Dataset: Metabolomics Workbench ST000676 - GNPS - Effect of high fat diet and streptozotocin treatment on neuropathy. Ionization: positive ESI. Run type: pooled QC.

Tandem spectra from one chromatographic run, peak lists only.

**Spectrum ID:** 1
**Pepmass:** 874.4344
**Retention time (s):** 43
#peak_mz	intensity
119.0853	1071
281.1408	449
415.2105	7137
416.2242	271
432.2375	3879
433.2469	201
437.1855	264
443.2039	10000
453.1611	342
459.1739	1019
459.2442	922
460.1790	837
460.2321	9829
//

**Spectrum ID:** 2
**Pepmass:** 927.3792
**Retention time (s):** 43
#peak_mz	intensity
453.1609	779
513.1797	10000
867.3602	2981
927.3816	6704
//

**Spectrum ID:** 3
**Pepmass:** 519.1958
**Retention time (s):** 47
#peak_mz	intensity
416.2142	483
437.1942	10000
459.1757	1603
502.2880	327
519.1982	1882
//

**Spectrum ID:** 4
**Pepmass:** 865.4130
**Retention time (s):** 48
#peak_mz	intensity
437.1933	2086
451.1544	740
451.2092	10000
453.1663	2080
865.4140	4812
//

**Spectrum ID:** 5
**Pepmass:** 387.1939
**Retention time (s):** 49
#peak_mz	intensity
83.0496	348
105.0691	246
133.0630	190
175.0142	2922
227.0474	210
231.0771	324
258.0595	293
275.0674	839
313.1184	1122
314.1238	3455
331.1314	7715
369.1822	192
370.1863	4895
387.1946	10000
//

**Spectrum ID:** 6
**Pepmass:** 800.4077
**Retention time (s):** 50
#peak_mz	intensity
119.0850	728
281.1388	568
313.1197	760
369.1819	4746
386.2064	3796
397.1997	216
415.2122	10000
432.2358	3621
800.4141	3862
//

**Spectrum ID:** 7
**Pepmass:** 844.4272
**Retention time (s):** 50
#peak_mz	intensity
119.0853	905
133.0647	378
263.1281	1067
279.1225	1754
281.1414	718
395.1874	409
397.1978	304
413.1955	7144
415.2115	10000
430.2221	3059
432.2387	3386
437.1960	357
438.1990	456
446.2521	228
844.4285	4878
//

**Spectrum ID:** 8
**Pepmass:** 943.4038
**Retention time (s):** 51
#peak_mz	intensity
437.1956	2869
438.1919	294
469.1414	273
473.1468	5000
528.1471	229
529.2098	10000
883.3256	641
883.3629	367
943.4154	7642
//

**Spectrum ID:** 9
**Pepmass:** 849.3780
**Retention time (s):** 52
#peak_mz	intensity
119.0850	278
415.2103	1165
416.2121	2507
417.2163	2266
418.2210	1011
432.2366	396
433.2410	814
434.2445	748
435.1671	10000
435.2413	415
437.1929	6499
453.1673	870
849.3873	6123
//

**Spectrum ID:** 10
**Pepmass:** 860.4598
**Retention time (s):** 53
#peak_mz	intensity
119.0863	673
133.1024	417
281.1364	356
295.1265	201
295.1566	317
415.2127	2708
428.2169	206
429.2266	10000
432.2379	1176
446.2543	7007
474.2823	247
860.4537	5146
//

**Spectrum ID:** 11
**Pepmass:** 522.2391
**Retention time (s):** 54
#peak_mz	intensity
105.0699	255
260.9927	439
265.1090	226
337.0254	909
385.1661	455
393.0847	3796
437.1943	325
449.1498	10000
460.1798	267
466.1647	201
505.2202	2085
522.2386	3274
//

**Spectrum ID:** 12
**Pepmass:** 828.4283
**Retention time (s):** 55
#peak_mz	intensity
119.0858	1259
263.1273	1268
281.1387	219
397.2009	8750
414.2275	10000
415.2103	3879
432.2388	2100
438.2000	219
828.4360	3831
//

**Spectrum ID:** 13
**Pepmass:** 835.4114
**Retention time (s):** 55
#peak_mz	intensity
419.1896	363
420.1861	623
421.2062	9740
437.1937	10000
451.2125	242
453.1668	227
//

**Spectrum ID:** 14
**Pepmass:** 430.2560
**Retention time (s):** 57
#peak_mz	intensity
88.1135	3938
105.0742	298
107.0812	334
111.0438	545
115.0745	912
119.0853	1093
120.0911	355
133.0645	7886
133.0972	336
151.0746	409
159.0824	224
199.1160	234
251.1276	2134
263.1269	1340
279.1228	4844
385.2059	537
395.1808	897
395.3217	330
399.2073	294
413.1959	9976
413.2401	235
430.2523	10000
//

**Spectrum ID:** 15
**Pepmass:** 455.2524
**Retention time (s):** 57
#peak_mz	intensity
59.0629	2998
438.3466	73
455.2535	10000
//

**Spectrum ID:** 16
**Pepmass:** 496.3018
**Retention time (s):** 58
#peak_mz	intensity
100.1120	1406
119.0842	312
125.0028	117
133.0646	121
184.0683	246
185.0789	156
186.0783	196
197.1864	417
263.1261	297
283.1665	221
283.1755	214
397.1894	104
397.2021	294
436.1536	189
436.1726	216
436.1935	205
437.1920	922
437.2194	185
438.1992	535
443.1262	110
443.3282	110
455.1474	139
461.3138	253
479.1764	86
479.3525	503
479.3683	182
494.6555	87
496.3050	10000
//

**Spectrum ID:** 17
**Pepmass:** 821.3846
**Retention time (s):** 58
#peak_mz	intensity
407.1818	8735
437.1935	10000
453.1678	956
479.2395	634
821.3831	5581
//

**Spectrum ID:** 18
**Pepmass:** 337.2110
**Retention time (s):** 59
#peak_mz	intensity
59.0622	8130
119.0829	203
133.0634	1030
157.1006	242
159.1149	297
187.1089	430
214.9507	261
216.9442	196
277.1479	1172
279.0932	486
319.2625	430
337.2136	10000
//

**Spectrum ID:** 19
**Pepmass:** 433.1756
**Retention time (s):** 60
#peak_mz	intensity
107.0848	204
119.0855	3499
120.0890	1843
133.0645	536
134.0673	300
135.0798	1471
136.0834	886
281.1386	720
282.1409	1232
398.2025	226
415.2099	270
416.2150	10000
433.1774	506
//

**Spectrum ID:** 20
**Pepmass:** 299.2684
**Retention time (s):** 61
#peak_mz	intensity
57.0725	356
67.0574	359
69.0703	315
81.0721	388
83.0862	467
95.0843	466
97.1016	543
99.0817	310
107.0877	242
109.1022	342
111.1158	245
123.1154	312
130.9374	1104
133.1015	291
149.1318	254
151.1116	253
161.1312	445
167.1450	295
175.1509	326
179.1445	294
187.0017	1038
193.1588	244
243.0651	460
245.2296	595
253.2526	751
263.2349	1371
281.2481	10000
282.1684	443
//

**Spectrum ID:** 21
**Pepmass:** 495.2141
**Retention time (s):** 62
#peak_mz	intensity
86.0987	60
104.1078	144
105.1091	63
125.0016	164
184.0722	2617
185.0765	875
432.8640	66
435.1550	379
437.1869	149
477.3151	501
495.2125	10000
//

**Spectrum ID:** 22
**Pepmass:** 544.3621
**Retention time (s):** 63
#peak_mz	intensity
88.1128	6391
104.1062	468
184.0731	10000
185.0772	1027
186.0786	524
457.3015	514
526.3220	2075
//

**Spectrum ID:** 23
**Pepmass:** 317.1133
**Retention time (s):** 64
#peak_mz	intensity
57.0702	258
71.0865	211
97.1024	258
141.1274	253
142.1349	259
150.1372	287
162.1349	213
166.1383	201
176.1465	268
194.1631	262
236.2475	348
246.2303	993
254.2601	250
256.9564	204
256.9708	290
263.2351	395
264.2386	1252
281.2491	728
282.2497	10000
299.1949	217
299.2617	464
300.2619	5615
317.1160	6973
//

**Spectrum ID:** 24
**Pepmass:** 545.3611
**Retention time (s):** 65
#peak_mz	intensity
88.1121	229
124.9996	352
184.0732	10000
185.0757	2581
527.3333	1013
//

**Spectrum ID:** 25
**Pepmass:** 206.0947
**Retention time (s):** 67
#peak_mz	intensity
65.0407	822
135.1226	789
142.0768	405
146.0193	821
150.0271	3535
160.1206	430
163.1504	867
164.1154	435
164.9556	10000
171.1064	2443
//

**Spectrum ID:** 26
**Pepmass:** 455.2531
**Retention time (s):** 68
#peak_mz	intensity
59.0628	3867
263.1360	132
397.2005	113
455.2527	10000
//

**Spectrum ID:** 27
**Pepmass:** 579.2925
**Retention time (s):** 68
#peak_mz	intensity
184.0725	3337
185.0752	818
301.1403	1119
503.3341	251
520.3388	1234
521.3422	10000
531.2375	236
568.3376	633
//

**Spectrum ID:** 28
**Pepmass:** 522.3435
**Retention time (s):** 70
#peak_mz	intensity
86.0966	73
124.9998	139
184.0730	3628
185.0754	1766
186.0771	1156
449.1532	81
504.3391	454
522.3472	10000
//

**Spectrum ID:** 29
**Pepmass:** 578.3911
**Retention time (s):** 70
#peak_mz	intensity
184.0726	3230
502.3305	331
520.3408	10000
566.3234	380
578.3938	1907
//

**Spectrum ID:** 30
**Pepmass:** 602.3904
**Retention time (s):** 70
#peak_mz	intensity
184.0727	2476
526.3283	512
544.3406	10000
602.3937	1732
//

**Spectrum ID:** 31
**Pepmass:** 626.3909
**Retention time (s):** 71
#peak_mz	intensity
184.0723	1434
550.3268	675
568.3392	10000
626.3938	1481
//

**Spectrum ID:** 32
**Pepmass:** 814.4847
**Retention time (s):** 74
#peak_mz	intensity
104.1060	418
184.0702	650
399.2451	892
483.2473	2332
484.2551	936
507.2476	1587
508.2430	471
508.2929	264
516.3087	277
517.3176	228
520.3372	3411
521.3373	229
542.3190	10000
543.3269	2649
543.3788	234
544.3369	2568
545.3217	293
545.3484	365
551.3004	294
566.3205	7002
567.3123	1630
567.3351	913
568.3224	641
568.3447	339
582.3021	303
590.3248	1744
814.4797	6489
//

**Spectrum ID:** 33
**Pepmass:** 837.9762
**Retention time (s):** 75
#peak_mz	intensity
104.1067	425
146.9828	205
385.2806	214
483.2489	876
483.2679	430
507.2508	2037
520.3363	213
531.2474	1492
532.2483	251
542.3256	5107
543.3347	463
544.3325	943
566.3204	10000
567.3305	844
568.3387	1188
590.3181	6572
591.3301	634
837.9875	5967
//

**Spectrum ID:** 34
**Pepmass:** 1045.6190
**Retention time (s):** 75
#peak_mz	intensity
184.0719	355
502.3307	263
520.3393	10000
544.3396	2427
568.3384	439
1045.6298	8252
//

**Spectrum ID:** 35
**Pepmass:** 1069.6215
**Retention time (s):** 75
#peak_mz	intensity
184.0726	259
526.3333	239
543.3264	244
544.3394	10000
568.3377	2368
1069.6322	9590
//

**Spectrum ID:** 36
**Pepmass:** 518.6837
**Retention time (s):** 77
#peak_mz	intensity
104.1077	2160
119.0845	731
124.9975	427
177.1139	508
184.0725	10000
239.1458	736
313.2720	379
335.2472	589
415.2127	2049
421.3529	4319
427.2190	1150
428.2151	388
437.2132	448
438.3780	3507
439.3742	379
455.1818	429
457.2370	1347
459.2352	416
459.2444	445
483.2455	692
483.3549	619
494.3239	1549
495.3167	477
500.3076	2923
501.2946	375
502.3210	405
516.3001	1035
516.3249	746
//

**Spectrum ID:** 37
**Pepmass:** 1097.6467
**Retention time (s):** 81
#peak_mz	intensity
507.2499	203
520.3403	854
542.3207	1421
544.3434	1092
566.3225	1704
567.3176	316
568.3433	416
590.3203	662
1039.6759	10000
1061.6610	591
1085.6552	3157
1086.6504	518
1097.6425	9858
//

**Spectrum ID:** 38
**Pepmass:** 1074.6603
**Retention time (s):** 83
#peak_mz	intensity
104.1075	63
184.0730	66
483.2464	116
484.2508	51
507.2509	70
520.3399	820
521.3427	317
542.3231	1072
543.3198	470
544.3391	587
545.3415	163
548.2722	102
549.2834	87
566.3207	516
567.3232	232
568.3334	103
1016.6776	414
1037.6680	63
1039.6677	752
1040.6626	60
1040.7001	96
1061.6580	1438
1062.6554	1107
1063.6716	2491
1064.6754	437
1074.6541	10000
//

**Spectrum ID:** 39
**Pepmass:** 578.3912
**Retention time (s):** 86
#peak_mz	intensity
104.1076	254
184.0732	1104
502.3287	793
520.3392	10000
578.3921	1416
//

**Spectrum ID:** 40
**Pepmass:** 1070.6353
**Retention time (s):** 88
#peak_mz	intensity
104.1085	109
483.2604	63
496.3307	64
510.2674	54
518.3162	539
519.3130	54
519.3341	141
520.3438	123
521.3422	120
534.3116	92
542.3205	460
543.3287	100
544.3259	267
544.3522	115
545.3338	187
545.3605	56
558.2800	75
568.3393	2308
569.3379	2275
569.3947	81
570.3731	76
592.3264	100
592.3540	182
593.3347	327
1010.4531	61
1070.6384	10000
//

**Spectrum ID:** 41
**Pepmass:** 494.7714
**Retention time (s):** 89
#peak_mz	intensity
86.0968	340
104.1070	1428
124.9998	217
166.0595	250
184.0711	4820
213.1669	377
267.1551	1372
267.1728	739
453.1505	2727
453.1752	687
454.1591	10000
459.3700	415
//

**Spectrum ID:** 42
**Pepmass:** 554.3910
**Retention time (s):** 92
#peak_mz	intensity
104.1072	287
184.0732	1726
478.3296	887
496.3392	10000
554.3935	1450
//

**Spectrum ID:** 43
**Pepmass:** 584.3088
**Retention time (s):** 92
#peak_mz	intensity
104.1080	280
184.0724	989
185.0752	243
421.2269	681
479.3334	447
496.3362	1960
497.3426	8394
502.3393	237
518.3233	188
524.3229	351
524.3485	239
525.2377	1798
549.4374	217
568.3480	173
584.3075	10000
//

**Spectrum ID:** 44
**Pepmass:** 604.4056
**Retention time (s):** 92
#peak_mz	intensity
184.0727	1077
528.3452	551
546.3561	10000
604.4071	1846
//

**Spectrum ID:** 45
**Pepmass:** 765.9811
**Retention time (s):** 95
#peak_mz	intensity
104.1072	215
459.2488	2076
518.3217	10000
519.3265	886
765.9852	2283
//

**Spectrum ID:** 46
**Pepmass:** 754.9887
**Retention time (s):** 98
#peak_mz	intensity
104.1072	313
184.0718	577
459.2453	2042
478.3287	518
496.3389	7466
497.3424	612
518.3209	10000
519.3244	807
754.9886	1606
//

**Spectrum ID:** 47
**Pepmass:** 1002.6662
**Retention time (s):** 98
#peak_mz	intensity
459.2484	203
496.3383	2383
497.3414	266
518.3193	1450
991.6726	10000
992.6720	2120
1002.6563	8394
//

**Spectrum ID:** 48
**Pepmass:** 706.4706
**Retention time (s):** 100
#peak_mz	intensity
104.1065	110
125.0035	51
184.0720	1802
259.1601	74
459.2480	320
496.3402	240
515.3306	53
515.8195	53
516.6669	64
518.3204	2183
519.3141	83
519.3378	67
522.3563	145
523.3474	75
534.3027	92
542.2800	71
542.3236	183
544.3393	194
568.3391	78
591.4886	86
616.2881	93
646.1885	51
646.3062	227
648.3962	532
670.3836	64
671.3918	61
688.4177	151
706.4606	10000
//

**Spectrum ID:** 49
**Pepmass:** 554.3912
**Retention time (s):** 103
#peak_mz	intensity
104.1073	288
184.0732	1211
478.3299	778
496.3399	10000
554.3938	1473
//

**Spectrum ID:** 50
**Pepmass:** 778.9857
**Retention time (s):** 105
#peak_mz	intensity
104.1070	336
184.0719	222
284.3344	563
459.2442	2074
460.2552	283
485.2621	1285
486.2711	300
518.3204	10000
519.3240	818
520.3065	249
522.3577	270
544.3324	7095
545.3279	202
545.3519	318
615.2107	270
616.1799	395
616.1993	203
617.1624	468
617.1846	237
719.2408	280
719.2892	603
719.3112	329
719.4341	329
738.1523	370
778.9855	6470
//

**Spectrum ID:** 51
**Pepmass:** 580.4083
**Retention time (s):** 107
#peak_mz	intensity
104.1067	258
184.0730	1153
504.3456	869
522.3555	10000
580.4075	1484
//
